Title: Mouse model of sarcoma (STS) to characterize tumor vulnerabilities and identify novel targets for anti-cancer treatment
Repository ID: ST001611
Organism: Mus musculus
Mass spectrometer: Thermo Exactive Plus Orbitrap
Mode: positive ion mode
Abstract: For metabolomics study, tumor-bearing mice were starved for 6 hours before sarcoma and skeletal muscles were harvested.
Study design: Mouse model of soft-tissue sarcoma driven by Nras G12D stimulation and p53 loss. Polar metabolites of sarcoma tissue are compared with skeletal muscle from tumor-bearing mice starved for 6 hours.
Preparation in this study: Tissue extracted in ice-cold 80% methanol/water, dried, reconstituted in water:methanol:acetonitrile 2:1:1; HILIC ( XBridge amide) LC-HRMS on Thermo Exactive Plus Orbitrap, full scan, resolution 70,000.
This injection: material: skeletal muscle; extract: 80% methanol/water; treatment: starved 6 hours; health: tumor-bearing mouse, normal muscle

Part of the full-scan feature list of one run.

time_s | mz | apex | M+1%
92 | 134.060 | 1.5e6 | 9
102 | 295.227 | 8.0e5 | 18
102 | 299.259 | 7.8e5 | 19
103 | 279.232 | 3.1e6 | 20
103 | 277.217 | 9.3e5 | 19
104 | 393.286 | 2.7e7 | 23
104 | 376.260 | 1.3e7 | 23
104 | 421.318 | 3.5e6 | 23
104 | 288.106 | 2.3e6 | 16
104 | 175.131 | 1.3e6 | -
104 | 316.137 | 9.5e5 | 19
104 | 768.539 | 5.6e5 | 48
104 | 339.290 | 5.5e5 | 19
106 | 215.158 | 2.4e6 | 10
106 | 272.201 | 1.5e6 | 20
106 | 246.098 | 9.9e5 | 10
106 | 307.217 | 8.0e5 | 22
106 | 241.174 | 7.4e5 | 17
106 | 149.024 | 5.7e5 | 13
106 | 405.290 | 5.6e5 | 32
107 | 300.160 | 8.3e6 | 19
107 | 206.067 | 4.0e6 | 8
107 | 232.170 | 2.3e6 | 16
107 | 116.053 | 1.2e6 | 4
107 | 218.067 | 7.4e5 | 9
107 | 119.049 | 7.3e5 | 9
107 | 167.994 | 7.1e5 | -
107 | 369.170 | 6.0e5 | 26
107 | 202.123 | 5.2e5 | 12
107 | 281.102 | 5.0e5 | -
108 | 387.181 | 2.9e7 | 24
108 | 404.207 | 1.6e7 | 23
108 | 187.127 | 1.5e7 | 9
108 | 432.238 | 5.3e6 | 26
108 | 229.137 | 4.2e6 | 12
108 | 105.070 | 3.4e6 | 8
108 | 267.123 | 3.0e6 | 14
108 | 178.036 | 2.7e6 | 7
108 | 121.065 | 1.5e6 | 9
108 | 306.280 | 9.6e5 | 21
109 | 174.128 | 2.1e7 | 13
109 | 331.217 | 1.6e7 | 25
109 | 225.196 | 1.3e7 | 13
109 | 199.181 | 7.7e6 | 11
109 | 88.022 | 1.9e6 | 4
109 | 347.249 | 1.7e6 | 23
109 | 278.248 | 1.1e6 | 19
109 | 243.128 | 1.0e6 | 8
109 | 360.327 | 7.9e5 | 23
109 | 296.259 | 7.7e5 | 19
109 | 256.170 | 7.4e5 | 18
109 | 409.162 | 6.9e5 | 25
109 | 220.046 | 6.9e5 | -
109 | 203.122 | 6.7e5 | -
109 | 425.136 | 5.3e5 | 28
109 | 298.275 | 5.3e5 | 17
110 | 280.264 | 2.8e6 | 19
110 | 221.075 | 2.0e6 | 11
110 | 371.249 | 1.9e6 | 29
110 | 179.064 | 1.8e6 | 10
110 | 130.032 | 6.3e5 | -
110 | 306.243 | 5.4e5 | 21
111 | 464.284 | 9.7e5 | 30
111 | 175.090 | 8.1e5 | -
111 | 440.316 | 7.7e5 | 30
111 | 517.331 | 6.7e5 | 27
111 | 500.305 | 6.5e5 | 30
111 | 504.338 | 5.7e5 | 38
113 | 171.149 | 3.1e7 | 10
113 | 213.160 | 1.8e7 | 11
114 | 533.326 | 1.2e7 | 28
114 | 480.279 | 4.8e6 | 26
114 | 516.300 | 3.7e6 | 29
114 | 531.311 | 3.2e6 | 29
114 | 498.289 | 3.2e6 | 28
114 | 514.284 | 2.2e6 | 29
114 | 462.268 | 1.3e6 | 31
114 | 496.274 | 6.8e5 | 28
115 | 157.134 | 9.1e5 | 8
115 | 424.306 | 7.2e5 | 26
116 | 426.322 | 7.8e5 | 28
117 | 124.025 | 1.7e6 | 4
119 | 118.086 | 4.3e6 | 5
119 | 98.975 | 2.4e6 | 8
119 | 142.035 | 2.0e6 | 4
119 | 140.002 | 1.5e6 | 12
119 | 165.051 | 1.4e6 | 10
119 | 258.149 | 9.8e5 | -
119 | 163.039 | 7.9e5 | 9
119 | 194.118 | 7.2e5 | -
119 | 194.082 | 6.3e5 | 11
120 | 300.290 | 2.3e7 | 19
120 | 316.212 | 8.7e5 | 17
120 | 320.259 | 8.5e5 | -
120 | 101.071 | 6.2e5 | -
122 | 256.264 | 1.3e6 | 18
123 | 282.280 | 6.1e6 | 19
123 | 326.306 | 2.2e6 | 20
125 | 308.295 | 1.8e6 | 21
129 | 220.118 | 1.8e6 | 9
133 | 239.149 | 8.0e5 | 11
134 | 328.321 | 6.2e7 | 22
134 | 123.055 | 1.1e7 | -
134 | 433.285 | 2.0e6 | 30
134 | 655.635 | 8.0e5 | 46
134 | 350.304 | 7.9e5 | -
134 | 373.379 | 5.1e5 | 24
135 | 362.342 | 2.1e6 | 25
135 | 425.374 | 6.3e5 | 27
135 | 352.321 | 5.8e5 | 25
138 | 284.295 | 5.6e6 | 19
139 | 310.311 | 3.1e6 | 22
145 | 338.342 | 4.8e6 | 23
149 | 364.358 | 1.6e6 | 26
149 | 356.353 | 1.0e6 | 23
153 | 123.055 | 5.4e6 | -
153 | 388.342 | 4.0e6 | 24
153 | 259.191 | 1.5e6 | 14
153 | 129.055 | 9.7e5 | 6
153 | 101.060 | 9.7e5 | 6
153 | 111.044 | 5.5e5 | 6
154 | 371.316 | 2.9e7 | 24
155 | 416.374 | 1.2e6 | 27
155 | 393.298 | 9.0e5 | 22
156 | 112.896 | 7.8e5 | -
156 | 409.272 | 7.5e5 | 22
156 | 453.406 | 5.0e5 | 28
158 | 312.327 | 1.2e6 | -
161 | 426.358 | 1.1e8 | 28
161 | 424.342 | 7.1e7 | 27
161 | 428.374 | 1.5e7 | 30
161 | 452.374 | 5.6e6 | 29
161 | 454.390 | 4.9e6 | 28
161 | 422.327 | 3.6e6 | 28
161 | 448.342 | 2.3e6 | 28
161 | 256.851 | 1.9e6 | -
161 | 414.358 | 1.7e6 | 29
161 | 450.358 | 1.3e6 | 27
161 | 472.342 | 1.3e6 | 41
161 | 412.342 | 1.1e6 | 27
161 | 143.118 | 9.7e5 | -
161 | 446.326 | 8.7e5 | 27
161 | 100.076 | 6.9e5 | -
161 | 85.027 | 6.4e5 | -
161 | 114.091 | 6.2e5 | -
161 | 117.102 | 5.5e5 | -
161 | 205.170 | 5.5e5 | -
161 | 474.359 | 5.5e5 | -
161 | 351.244 | 5.3e5 | 73
161 | 128.107 | 5.0e5 | -
162 | 123.055 | 1.9e8 | 0
162 | 400.342 | 7.9e7 | 25
162 | 398.327 | 2.5e7 | 25
162 | 124.059 | 1.3e7 | 2
162 | 243.183 | 2.4e6 | 28
162 | 89.071 | 2.0e6 | -
162 | 627.535 | 1.2e6 | 41
162 | 384.772 | 1.1e6 | 51
162 | 836.544 | 8.8e5 | 47
162 | 533.326 | 8.2e5 | 31
162 | 485.359 | 7.9e5 | 23
162 | 131.082 | 6.2e5 | -
162 | 80.050 | 5.0e5 | -
163 | 396.311 | 8.3e6 | 26
163 | 239.149 | 4.6e6 | 10
163 | 195.123 | 1.4e6 | 8
163 | 386.327 | 1.0e6 | 26
163 | 256.176 | 9.6e5 | 9
165 | 372.311 | 1.9e7 | 22
165 | 300.202 | 2.0e6 | 13
165 | 283.175 | 1.6e6 | 13
165 | 394.295 | 8.2e5 | 24
165 | 173.075 | 5.3e5 | -
166 | 568.340 | 4.1e6 | 31
166 | 344.228 | 9.2e5 | 16
166 | 426.322 | 8.5e5 | 25
167 | 370.296 | 1.2e7 | 23
167 | 298.097 | 6.6e5 | 11
167 | 79.021 | 6.1e5 | -
168 | 544.341 | 2.8e6 | 27
169 | 368.280 | 4.1e6 | 23
169 | 480.346 | 9.9e5 | 27
171 | 526.294 | 2.2e6 | 31
172 | 520.340 | 9.7e6 | 29
172 | 464.314 | 4.3e6 | 25
172 | 466.330 | 1.9e6 | 24
172 | 184.074 | 7.7e5 | 5
172 | 502.294 | 5.6e5 | 28
173 | 462.299 | 5.6e5 | 26
174 | 344.280 | 6.8e6 | 21
174 | 438.298 | 2.5e6 | 24
175 | 522.356 | 6.3e6 | 27
177 | 524.371 | 3.7e7 | 29
177 | 546.355 | 5.6e5 | 32
178 | 342.264 | 1.7e6 | 21
178 | 510.356 | 1.2e6 | 31
178 | 444.369 | 1.0e6 | 28
179 | 442.353 | 4.0e6 | 26
180 | 496.340 | 6.4e7 | 27
180 | 104.107 | 5.6e5 | 5
181 | 440.338 | 2.1e6 | 27
181 | 518.322 | 1.2e6 | 28
182 | 494.325 | 6.3e5 | 28
184 | 480.309 | 1.5e6 | 25
185 | 388.228 | 1.5e7 | 28
185 | 482.325 | 2.5e6 | 25
185 | 366.373 | 9.9e5 | 28
186 | 153.066 | 2.9e6 | 8
186 | 416.338 | 2.2e6 | 24
186 | 258.149 | 1.3e6 | 17
186 | 154.050 | 7.4e5 | 8
186 | 136.040 | 6.7e5 | 8
186 | 828.555 | 6.1e5 | 52
186 | 482.361 | 5.8e5 | 29
187 | 454.294 | 2.0e6 | 21
187 | 414.322 | 1.3e6 | 23
190 | 316.249 | 3.0e6 | 18
191 | 88.076 | 5.3e5 | -
191 | 192.160 | 5.1e5 | 10
195 | 314.233 | 6.4e5 | 18
199 | 386.291 | 6.1e5 | 24
199 | 388.306 | 4.9e5 | 22
200 | 139.050 | 2.1e6 | -
201 | 121.072 | 5.7e5 | 2
209 | 440.410 | 8.5e5 | 29
215 | 139.050 | 4.6e6 | 8
215 | 804.554 | 3.3e6 | 50
217 | 220.118 | 1.5e7 | 10
217 | 830.570 | 6.4e6 | 54
217 | 242.100 | 1.2e6 | 11
217 | 788.523 | 8.3e5 | 48
217 | 202.108 | 5.3e5 | 9
218 | 288.217 | 2.4e6 | 16
222 | 118.086 | 1.4e6 | -
227 | 780.554 | 2.1e6 | 49
227 | 792.554 | 6.8e5 | 49
229 | 137.046 | 5.1e6 | -
233 | 118.086 | 1.5e6 | -
233 | 136.062 | 7.5e5 | 6
235 | 114.066 | 1.3e6 | -
235 | 730.539 | 5.9e5 | 46
236 | 703.575 | 4.8e6 | 42
237 | 137.046 | 1.1e7 | 6
239 | 114.066 | 6.0e6 | 13
241 | 114.066 | 1.8e7 | 4
243 | 118.086 | 1.7e6 | -
243 | 89.618 | 6.7e5 | -
244 | 756.554 | 2.3e6 | 47
248 | 89.730 | 5.7e5 | -
254 | 114.066 | 2.8e7 | 4
254 | 227.125 | 1.2e6 | 8
256 | 89.618 | 2.0e6 | -
256 | 268.104 | 1.5e6 | 11
256 | 89.729 | 1.0e6 | -
256 | 89.616 | 5.1e5 | -
260 | 171.149 | 7.1e5 | -
266 | 89.730 | 1.1e6 | -
270 | 118.086 | 1.5e6 | -
272 | 806.569 | 4.3e7 | 51
272 | 89.618 | 2.2e6 | -
273 | 89.730 | 1.1e6 | -
273 | 280.275 | 6.9e5 | 20
277 | 764.523 | 5.6e5 | 45
279 | 260.186 | 5.0e6 | 14
279 | 832.585 | 1.8e6 | 52
280 | 252.244 | 1.1e6 | 15
281 | 294.254 | 1.1e6 | 18
287 | 224.212 | 1.4e6 | 14
288 | 209.201 | 1.1e6 | 14
290 | 185.111 | 9.2e5 | 9
291 | 198.197 | 1.6e6 | 12
293 | 112.051 | 9.4e5 | 4
298 | 782.569 | 2.0e7 | 48
298 | 732.554 | 2.8e6 | 44
298 | 130.159 | 1.6e6 | 9
298 | 790.574 | 1.0e6 | 52
298 | 87.063 | 5.0e5 | -
300 | 86.951 | 1.0e6 | 2
301 | 170.165 | 2.3e6 | 9
306 | 137.046 | 1.5e6 | -
306 | 86.951 | 9.1e5 | 1
307 | 155.154 | 5.8e5 | 10
310 | 809.588 | 2.9e6 | 29
310 | 212.176 | 1.3e6 | 13
310 | 86.096 | 9.2e5 | -
310 | 240.102 | 8.6e5 | 15
310 | 184.074 | 5.9e5 | 6
313 | 86.951 | 7.4e5 | -
315 | 86.096 | 5.9e5 | -
321 | 137.046 | 7.4e6 | 5
327 | 137.046 | 7.7e6 | -
327 | 269.088 | 1.1e6 | 10
328 | 758.569 | 1.8e7 | 46
328 | 784.582 | 4.2e6 | -
328 | 731.607 | 1.1e6 | 49
328 | 84.285 | 9.4e5 | -
331 | 118.086 | 9.5e5 | -
331 | 171.149 | 5.1e5 | -
338 | 152.057 | 1.0e6 | 6
338 | 786.592 | 5.1e5 | 20
340 | 246.170 | 2.3e6 | 13
348 | 785.588 | 1.9e6 | -
348 | 118.086 | 9.4e5 | -
363 | 171.149 | 5.4e5 | -
378 | 166.086 | 1.2e6 | -
383 | 166.086 | 5.3e6 | 10
383 | 120.081 | 4.7e6 | -
384 | 834.601 | 3.1e6 | 51
384 | 112.051 | 1.2e6 | -
384 | 792.554 | 5.2e5 | 53
390 | 132.102 | 6.1e5 | -
391 | 202.180 | 2.4e6 | 11
392 | 188.071 | 3.9e6 | 12
392 | 205.097 | 2.8e6 | 12
394 | 86.096 | 4.9e6 | 0
395 | 132.102 | 2.1e7 | -
396 | 166.086 | 1.3e7 | 10
396 | 120.081 | 1.2e7 | 9
396 | 760.585 | 3.5e6 | 45
396 | 734.570 | 1.3e6 | 44
396 | 103.054 | 1.0e6 | 8
400 | 132.096 | 5.5e5 | -
401 | 86.096 | 5.0e7 | -
402 | 232.155 | 2.1e7 | 12
403 | 267.059 | 2.1e6 | 11
405 | 87.100 | 3.2e6 | -
406 | 132.102 | 1.4e8 | 0
406 | 133.105 | 9.6e6 | 6
407 | 86.096 | 5.6e7 | 0
407 | 137.046 | 7.1e5 | -
408 | 132.098 | 1.1e6 | -
408 | 132.107 | 7.4e5 | -
409 | 146.118 | 1.5e6 | 8
411 | 86.097 | 3.4e7 | -
418 | 142.035 | 1.7e6 | 5
418 | 276.181 | 1.4e6 | 14
418 | 189.074 | 1.2e6 | 6
418 | 140.002 | 1.1e6 | -
418 | 124.025 | 9.1e5 | -
418 | 158.013 | 5.4e5 | -
419 | 100.112 | 8.3e6 | 7
419 | 136.062 | 1.4e6 | 5
419 | 83.086 | 5.1e5 | 7
421 | 118.086 | 9.0e6 | -
421 | 86.097 | 6.0e6 | -
421 | 158.118 | 4.9e5 | 8
422 | 100.112 | 7.2e6 | 8
422 | 142.035 | 2.0e6 | 4
423 | 230.139 | 6.9e5 | 13
426 | 118.086 | 1.7e8 | 0
426 | 218.139 | 1.1e7 | 10
426 | 335.218 | 6.7e5 | 13
426 | 104.053 | 5.8e5 | 5
427 | 119.090 | 9.4e6 | 2
427 | 235.165 | 7.7e6 | 10
427 | 140.068 | 6.9e6 | 5
427 | 257.147 | 6.2e6 | 10
427 | 150.059 | 5.3e6 | 6
427 | 144.102 | 3.4e6 | 8
427 | 156.042 | 2.6e6 | 5
427 | 133.032 | 1.9e6 | 4
427 | 273.121 | 8.0e5 | 9
429 | 98.975 | 3.0e6 | 3
429 | 124.024 | 2.5e6 | 5
430 | 140.002 | 2.1e6 | -
430 | 165.051 | 1.6e6 | 10
431 | 126.022 | 1.3e8 | -
432 | 168.044 | 3.0e6 | -
433 | 138.055 | 4.4e6 | 7
435 | 126.022 | 6.1e8 | 0
435 | 148.004 | 3.4e6 | -
435 | 387.036 | 1.0e6 | -
435 | 773.077 | 6.7e5 | 20
436 | 143.049 | 7.2e6 | 3
436 | 751.095 | 5.7e6 | 36
436 | 698.100 | 1.1e6 | 26
436 | 518.093 | 8.8e5 | 12
436 | 822.116 | 8.3e5 | 66
436 | 252.035 | 7.9e5 | -
436 | 630.073 | 5.8e5 | 7
437 | 251.037 | 9.1e7 | 4
437 | 626.081 | 3.2e7 | 17
437 | 501.066 | 3.1e7 | 11
437 | 127.025 | 1.5e7 | -
437 | 108.011 | 1.1e7 | 2
437 | 376.051 | 1.0e7 | 6
437 | 74.096 | 6.7e6 | 5
437 | 876.110 | 5.4e6 | 43
437 | 127.021 | 4.9e6 | -
437 | 688.588 | 4.3e6 | 63
437 | 813.603 | 2.4e6 | 76
437 | 127.019 | 2.2e6 | -
437 | 165.055 | 1.8e6 | 9
437 | 689.089 | 1.7e6 | 60
437 | 697.102 | 1.5e6 | -
437 | 768.122 | 1.2e6 | 55
437 | 759.609 | 1.2e6 | 74
437 | 626.582 | 1.1e6 | 41
437 | 814.104 | 1.1e6 | 59
437 | 629.079 | 1.1e6 | -
